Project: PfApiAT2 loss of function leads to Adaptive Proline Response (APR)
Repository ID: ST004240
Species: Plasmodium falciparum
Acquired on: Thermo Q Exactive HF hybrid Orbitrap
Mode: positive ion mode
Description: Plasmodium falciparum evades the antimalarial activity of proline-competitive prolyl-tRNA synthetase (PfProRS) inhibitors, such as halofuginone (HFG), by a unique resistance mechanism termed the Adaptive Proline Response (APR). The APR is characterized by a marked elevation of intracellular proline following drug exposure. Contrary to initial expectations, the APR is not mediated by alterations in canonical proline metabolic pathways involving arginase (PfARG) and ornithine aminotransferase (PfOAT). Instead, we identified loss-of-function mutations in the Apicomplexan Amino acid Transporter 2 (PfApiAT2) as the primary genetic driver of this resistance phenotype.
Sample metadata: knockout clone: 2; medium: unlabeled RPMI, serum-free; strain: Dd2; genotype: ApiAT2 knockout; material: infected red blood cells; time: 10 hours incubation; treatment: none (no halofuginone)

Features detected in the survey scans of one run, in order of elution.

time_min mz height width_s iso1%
8.33 455.127 1.3e6 3 20
8.33 249.173 1.2e6 7 -
8.33 417.171 6.4e5 3 22
8.33 186.212 4.1e5 4 -
8.33 647.235 5.5e5 3 32
8.33 214.079 3.0e5 5 -
8.34 131.162 3.6e5 6 -
8.34 206.140 1.6e6 6 16
8.34 165.113 5.1e5 6 -
8.34 306.129 4.1e5 3 -
8.35 118.123 5.9e5 5 -
8.35 118.086 4.5e5 7 -
8.35 103.987 3.1e5 1 -
8.36 130.123 2.9e5 3 -
8.36 102.128 2.6e6 13 -
8.36 190.107 1.7e6 3 -
8.36 146.165 7.5e5 6 -
8.36 393.306 6.4e5 2 24
8.36 104.228 3.9e5 2 -
8.36 186.213 3.9e5 5 -
8.36 186.230 3.5e5 4 -
8.36 124.082 2.8e5 1 -
8.37 125.084 5.1e5 6 -
8.37 186.215 3.3e5 3 -
8.37 217.107 3.0e5 7 -
8.38 248.124 6.5e5 3 -
8.39 293.206 6.3e5 4 -
8.39 213.090 2.8e5 2 -
8.41 243.183 3.4e6 5 11
8.41 143.959 5.4e5 5 -
8.42 207.206 2.3e6 3 -
8.42 103.798 2.8e5 4 -
8.43 329.181 1.0e6 4 -
8.43 104.112 2.2e6 4 -
8.44 302.134 2.2e6 4 13
8.44 104.100 1.2e6 3 -
8.44 239.100 3.9e5 3 -
8.44 423.317 9.3e5 2 -
8.45 118.065 8.2e5 45 -
8.45 154.058 2.0e6 3 -
